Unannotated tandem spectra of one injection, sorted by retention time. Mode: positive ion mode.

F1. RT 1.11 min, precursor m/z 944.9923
Peak m/z|RelativeIntensity
944.988|100
772.343|40
689.743|35
573.823|33
136.012|30
543.097|30
743.102|29
771.652|29
743.004|29
257.069|27
486.850|27
599.903|26
572.052|26
659.942|26

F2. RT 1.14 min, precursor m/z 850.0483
Peak m/z|RelativeIntensity
808.005|100
809.006|20
252.926|11
630.066|9
808.094|9
758.040|8
140.074|8
812.746|8
217.090|8
571.962|8
547.372|7
759.141|7
576.855|7
479.135|7

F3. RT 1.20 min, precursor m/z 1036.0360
Peak m/z|RelativeIntensity
943.988|100
115.036|29
944.982|28
526.511|25
462.712|11
923.007|10
921.999|10
473.019|10
922.018|9
945.997|9
572.566|8
532.517|8
116.039|8
527.008|8

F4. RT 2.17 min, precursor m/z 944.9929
Peak m/z|RelativeIntensity
944.991|100
175.033|49
574.070|48
135.006|43
555.490|43
759.261|42
161.023|41
616.838|38
689.685|36
466.848|35
411.022|35
726.676|33
294.074|32
705.473|31

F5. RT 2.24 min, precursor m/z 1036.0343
Peak m/z|RelativeIntensity
943.990|100
115.034|35
944.992|34
526.506|26
554.783|14
872.025|13
946.006|11
707.967|10
158.035|10
526.999|9
130.998|9
575.991|9
115.088|9
948.784|9

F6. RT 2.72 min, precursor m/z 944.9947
Peak m/z|RelativeIntensity
944.984|100
667.876|32
941.432|30
708.676|27
554.104|25
620.443|25
693.266|25
777.844|25
679.900|24
917.981|23
742.841|23
677.839|21
696.195|21
671.204|20

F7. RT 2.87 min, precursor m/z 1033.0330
Peak m/z|RelativeIntensity
943.986|100
526.500|54
115.036|33
944.999|25
527.003|21
526.042|14
526.546|13
109.080|10
535.499|10
935.604|10
748.814|10
481.239|9
527.129|9
527.725|9

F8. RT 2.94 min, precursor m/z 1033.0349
Peak m/z|RelativeIntensity
943.987|100
526.507|25
944.994|21
115.034|21
526.991|15
367.047|11
943.391|8
115.084|7
943.605|7
106.967|7
572.600|7
571.924|7
701.140|7
505.367|7

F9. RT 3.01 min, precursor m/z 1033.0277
Peak m/z|RelativeIntensity
943.985|100
526.500|75
115.036|38
945.007|19
527.009|19
572.523|12
819.606|12
470.101|11
537.017|11
333.214|11
882.960|11
177.045|10
223.050|10
526.889|10

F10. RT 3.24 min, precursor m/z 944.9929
Peak m/z|RelativeIntensity
944.988|100
310.059|46
487.952|37
609.911|37
708.914|36
279.153|35
359.175|35
325.234|35
856.288|34
211.144|34
561.004|32
181.081|32
657.055|32
80.951|31

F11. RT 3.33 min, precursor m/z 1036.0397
Peak m/z|RelativeIntensity
943.990|100
527.017|32
115.038|29
526.511|21
528.492|19
547.019|18
945.990|17
944.088|16
944.988|16
481.043|15
527.504|14
231.086|14
116.039|14
191.070|14

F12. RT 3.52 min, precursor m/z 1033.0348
Peak m/z|RelativeIntensity
943.990|100
115.034|42
526.506|37
944.995|28
527.013|26
331.142|15
572.533|14
775.391|13
923.955|13
859.072|12
860.932|12
945.121|12
113.103|12
628.900|12

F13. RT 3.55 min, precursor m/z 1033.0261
Peak m/z|RelativeIntensity
943.988|100
526.500|98
944.996|33
570.029|13
527.011|10
944.912|9
536.010|9
113.107|9
115.039|9
115.084|9
71.934|8
761.070|8
872.055|8
897.361|8

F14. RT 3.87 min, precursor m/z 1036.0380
Peak m/z|RelativeIntensity
943.990|100
115.035|37
526.509|23
526.996|18
945.003|17
657.361|12
177.053|11
114.090|9
223.061|9
922.027|9
547.545|9
683.664|9
945.181|8
535.536|8

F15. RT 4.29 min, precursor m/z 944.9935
Peak m/z|RelativeIntensity
457.093|100
115.041|85
781.818|80
413.266|77
338.990|73
656.290|68
664.859|67
760.872|67
614.929|66
136.075|63
134.999|62
521.237|62
177.053|60
874.375|60

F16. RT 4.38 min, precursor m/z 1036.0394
Peak m/z|RelativeIntensity
943.991|100
944.993|27
526.502|25
115.040|21
528.488|13
305.139|13
548.894|13
603.819|13
798.673|11
776.919|11
271.078|10
226.737|10
251.893|10
535.508|10

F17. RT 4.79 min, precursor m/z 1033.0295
Peak m/z|RelativeIntensity
944.000|100
526.505|29
944.997|18
945.066|13
115.034|12
527.003|12
697.864|11
572.524|10
944.197|10
795.260|10
798.672|10
910.354|10
116.044|9
892.146|9

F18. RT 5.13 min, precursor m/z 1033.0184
Peak m/z|RelativeIntensity
943.993|100
526.500|28
944.994|27
1011.882|11
632.063|11
768.232|11
700.886|10
898.218|10
407.984|9
921.127|9
1015.394|9
161.018|9
846.930|9
601.038|9

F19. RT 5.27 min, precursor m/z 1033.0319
Peak m/z|RelativeIntensity
943.991|100
944.984|19
115.036|16
501.370|13
943.822|12
618.944|10
526.513|10
834.631|10
551.856|10
794.095|10
598.356|9
573.546|9
527.011|9
536.046|9

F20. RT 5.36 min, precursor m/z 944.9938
Peak m/z|RelativeIntensity
944.990|100
660.744|48
330.180|40
796.803|37
345.008|37
495.503|36
888.948|36
816.938|34
874.939|34
855.177|32
471.175|32
686.671|32
808.879|32
193.194|31

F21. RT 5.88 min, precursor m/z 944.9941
Peak m/z|RelativeIntensity
228.086|100
873.088|90
556.976|88
944.987|88
595.500|87
564.976|85
746.042|85
194.016|82
795.098|82
336.215|81
265.248|76
395.146|76
633.249|76
511.957|75

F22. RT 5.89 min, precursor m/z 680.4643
Peak m/z|RelativeIntensity
680.465|100
680.454|70
151.013|52
313.048|52
476.541|48
526.500|48
549.281|48
605.036|46
678.429|46
340.797|44
677.244|44
152.048|44
674.019|44
526.589|43

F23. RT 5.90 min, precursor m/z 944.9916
Peak m/z|RelativeIntensity
944.988|100
674.293|37
177.051|34
135.001|32
369.194|32
942.433|31
175.028|30
574.847|30
234.919|28
800.956|28
741.991|28
140.065|27
695.744|27
874.258|26

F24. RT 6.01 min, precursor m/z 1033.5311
Peak m/z|RelativeIntensity
943.987|100
526.503|55
944.990|33
946.008|20
701.192|14
115.032|13
796.096|12
865.100|12
149.021|12
736.715|12
176.060|12
527.026|12
166.977|11
572.385|11

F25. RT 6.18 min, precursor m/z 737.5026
Peak m/z|RelativeIntensity
737.502|100
214.031|11
199.172|11
184.084|11
644.439|10
117.093|10
246.986|10
378.878|10
207.036|9
576.970|9
281.239|9
350.812|9
403.964|9
243.062|8

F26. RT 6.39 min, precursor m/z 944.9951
Peak m/z|RelativeIntensity
944.995|100
523.563|76
185.097|72
918.438|72
856.067|60
749.237|56
380.032|55
667.028|55
808.483|55
843.024|55
166.980|54
671.889|54
756.120|52
796.965|51

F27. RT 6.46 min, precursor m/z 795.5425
Peak m/z|RelativeIntensity
795.542|100
257.014|19
166.985|19
234.173|17
592.123|17
686.994|16
248.018|16
191.023|15
233.176|15
175.131|15
513.127|15
586.092|15
535.747|14
589.804|14

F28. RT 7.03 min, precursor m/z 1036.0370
Peak m/z|RelativeIntensity
943.987|100
115.035|46
946.002|28
945.003|25
526.497|22
370.762|20
426.098|18
117.035|17
939.061|17
347.143|16
616.779|15
658.901|15
822.996|15
922.051|15

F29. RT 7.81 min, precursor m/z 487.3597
Peak m/z|RelativeIntensity
487.360|100
85.061|11
174.970|10
186.943|10
475.404|10
95.010|10
105.067|10
262.168|10
485.750|10
353.124|9
403.232|8
142.985|8
485.715|8
175.036|7

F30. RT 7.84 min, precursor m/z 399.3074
Peak m/z|RelativeIntensity
399.306|100
159.001|12
154.947|12
327.167|12
177.011|11
119.085|10
225.058|10
256.823|10
245.143|9
109.103|8
329.206|8
220.920|8
324.874|7
206.005|7

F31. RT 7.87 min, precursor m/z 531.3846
Peak m/z|RelativeIntensity
531.384|100
140.067|18
164.921|15
332.851|15
495.344|15
293.971|14
529.366|14
399.835|13
150.066|13
339.247|12
389.900|12
137.981|11
338.204|11
529.329|11

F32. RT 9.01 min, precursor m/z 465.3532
Peak m/z|RelativeIntensity
465.354|100
353.229|15
463.295|13
135.003|11
216.022|9
355.241|9
109.105|9
334.929|9
125.098|8
378.406|8
189.014|8
427.371|8
380.365|7
195.136|7

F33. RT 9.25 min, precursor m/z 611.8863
Peak m/z|RelativeIntensity
611.894|100
214.957|25
132.095|24
384.233|22
176.065|22
409.882|21
414.269|20
609.401|19
303.198|19
200.136|18
546.796|16
551.239|16
325.275|16
87.042|15

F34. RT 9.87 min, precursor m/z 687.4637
Peak m/z|RelativeIntensity
685.432|100
549.497|49
117.094|41
203.129|35
200.121|34
233.169|32
145.083|32
551.495|26
649.411|22
687.467|20
549.598|20
685.558|20
685.963|20
115.073|19

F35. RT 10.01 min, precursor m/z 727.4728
Peak m/z|RelativeIntensity
727.469|100
200.117|37
87.043|19
203.127|15
683.454|15
686.436|15
229.148|13
685.439|13
631.399|12
164.004|12
233.182|11
687.440|11
174.124|10
287.184|10

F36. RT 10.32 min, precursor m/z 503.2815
Peak m/z|RelativeIntensity
503.286|100
457.278|35
135.001|18
118.970|18
406.364|17
284.210|16
175.012|13
183.052|13
124.082|12
238.187|12
150.137|12
354.103|11
445.489|10
461.264|10

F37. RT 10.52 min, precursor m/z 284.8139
Peak m/z|RelativeIntensity
186.054|100
175.065|55
189.075|34
188.075|27
187.057|25
147.064|19
200.067|19
214.131|16
200.104|15
215.890|15
146.062|14
115.063|13
183.068|13
203.091|13

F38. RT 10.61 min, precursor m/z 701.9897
Peak m/z|RelativeIntensity
563.501|100
564.506|31
206.134|22
698.456|21
229.147|20
698.955|18
157.123|18
565.488|17
343.227|13
267.171|13
80.947|13
235.193|13
247.821|13
433.822|12

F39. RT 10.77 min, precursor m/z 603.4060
Peak m/z|RelativeIntensity
603.411|100
557.499|18
437.213|17
449.800|16
176.068|14
213.052|14
254.985|14
495.760|14
162.046|13
394.455|13
534.046|13
570.413|13
438.843|12
175.035|12

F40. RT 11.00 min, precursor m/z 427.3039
Peak m/z|RelativeIntensity
427.304|100
425.283|22
425.374|16
176.064|15
329.310|12
425.213|12
184.913|12
194.869|12
385.387|11
174.011|11
423.831|11
310.833|11
314.101|11
284.096|11

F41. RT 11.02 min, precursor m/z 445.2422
Peak m/z|RelativeIntensity
445.241|100
399.234|22
176.058|14
210.045|14
228.140|14
401.231|14
319.141|13
389.319|13
321.233|12
278.190|12
136.010|12
184.068|12
346.232|12
107.969|12

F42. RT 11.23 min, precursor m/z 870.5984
Peak m/z|RelativeIntensity
258.160|100
287.181|82
229.141|60
235.157|54
200.120|44
166.131|35
273.186|33
643.783|31
215.161|30
270.708|30
88.048|28
316.215|27
702.852|27
115.072|27

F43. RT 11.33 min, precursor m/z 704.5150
Peak m/z|RelativeIntensity
563.499|100
564.507|26
702.562|23
229.144|20
534.965|19
644.484|18
521.061|17
278.927|17
283.266|17
568.985|17
701.556|17
443.017|16
499.108|16
131.044|16

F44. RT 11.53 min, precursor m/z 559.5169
Peak m/z|RelativeIntensity
559.515|100
158.961|20
176.067|18
146.913|14
90.978|13
177.114|12
87.044|12
300.063|11
259.122|11
161.902|11
354.975|10
162.049|10
293.907|10
149.021|10

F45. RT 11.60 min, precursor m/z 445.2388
Peak m/z|RelativeIntensity
445.243|100
399.231|40
283.147|28
181.949|22
341.231|21
386.169|19
443.341|18
184.981|17
265.193|17
184.891|16
341.191|16
210.117|16
388.704|16
240.087|15

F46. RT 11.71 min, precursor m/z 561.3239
Peak m/z|RelativeIntensity
559.516|100
559.381|73
561.324|53
515.328|19
132.990|16
121.102|15
163.050|14
290.990|13
107.964|12
358.140|12
235.169|12
400.447|11
310.305|11
400.240|11

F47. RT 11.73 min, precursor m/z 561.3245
Peak m/z|RelativeIntensity
561.324|100
559.379|66
559.514|64
515.317|20
257.914|19
176.058|18
226.951|17
184.886|14
327.329|14
135.004|13
525.034|13
118.935|12
163.040|12
123.114|12

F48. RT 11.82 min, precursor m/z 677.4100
Peak m/z|RelativeIntensity
677.409|100
175.034|20
675.556|17
291.231|14
252.970|14
433.980|14
203.128|13
314.929|13
521.374|13
607.479|13
218.927|12
405.840|12
132.990|12
494.027|12

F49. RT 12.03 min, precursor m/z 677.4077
Peak m/z|RelativeIntensity
677.413|100
200.953|20
675.445|19
537.472|16
247.108|13
643.112|13
279.026|13
510.074|13
561.414|13
540.279|12
318.020|12
147.909|12
484.375|12
107.962|12

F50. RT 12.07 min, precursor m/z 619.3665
Peak m/z|RelativeIntensity
619.365|100
616.555|27
381.254|22
617.411|22
175.054|20
299.199|19
326.007|19
158.020|19
354.852|19
279.086|18
490.301|17
218.918|17
269.000|16
350.034|16

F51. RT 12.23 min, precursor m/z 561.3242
Peak m/z|RelativeIntensity
561.325|100
559.383|64
559.514|51
446.976|16
559.586|16
258.103|15
490.384|15
246.855|15
135.006|14
136.006|14
154.972|14
202.981|14
246.078|14
387.952|13

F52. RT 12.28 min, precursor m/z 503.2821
Peak m/z|RelativeIntensity
503.279|100
457.279|30
184.889|25
399.237|22
80.951|18
90.976|17
383.353|17
176.062|15
162.019|14
273.081|14
169.008|13
273.124|13
323.657|13
226.947|12

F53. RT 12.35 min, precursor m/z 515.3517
Peak m/z|RelativeIntensity
515.356|100
256.264|36
158.962|26
513.413|25
312.313|19
176.029|19
177.077|19
471.304|18
311.127|18
301.974|17
256.288|17
172.977|17
107.972|16
479.300|16

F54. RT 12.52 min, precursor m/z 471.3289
Peak m/z|RelativeIntensity
471.334|100
135.001|39
469.313|30
251.008|26
132.093|19
107.969|19
428.354|18
128.954|17
326.366|16
270.978|16
162.057|16
177.051|14
469.416|14
332.997|14

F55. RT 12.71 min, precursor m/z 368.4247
Peak m/z|RelativeIntensity
368.427|100
324.326|51
325.327|21
176.071|19
134.021|14
160.034|12
175.036|10
315.293|10
324.373|9
95.081|9
323.310|9
366.407|7
162.051|7
208.886|7

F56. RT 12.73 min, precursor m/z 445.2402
Peak m/z|RelativeIntensity
445.242|100
399.237|27
443.337|19
107.965|18
176.064|17
140.046|15
90.978|15
135.843|15
221.970|14
240.969|12
171.074|11
190.046|11
295.180|11
443.252|11

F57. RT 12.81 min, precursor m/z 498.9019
Peak m/z|RelativeIntensity
226.952|100
158.963|47
90.975|26
496.836|24
497.355|18
189.061|16
300.814|16
268.994|15
90.956|14
243.292|13
438.198|13
219.007|13
360.986|13
460.543|13

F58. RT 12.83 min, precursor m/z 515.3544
Peak m/z|RelativeIntensity
515.354|100
257.267|25
283.266|25
176.064|18
175.036|15
336.811|14
469.486|14
513.407|13
175.952|13
435.676|13
135.001|12
158.959|12
146.913|12
81.945|11

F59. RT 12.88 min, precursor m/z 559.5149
Peak m/z|RelativeIntensity
559.517|100
226.955|28
162.054|23
252.958|22
155.098|20
230.036|20
325.275|20
175.036|19
336.937|19
543.450|18
300.039|18
278.904|18
315.194|18
344.256|17

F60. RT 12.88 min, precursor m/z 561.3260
Peak m/z|RelativeIntensity
559.385|100
559.520|98
561.323|86
90.977|27
515.316|23
158.964|22
175.955|18
314.866|18
216.929|17
140.904|16
396.915|16
120.002|15
471.300|15
163.005|15

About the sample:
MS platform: maXis
Run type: blank
Study: CF Strains Todd Hewitt Agar
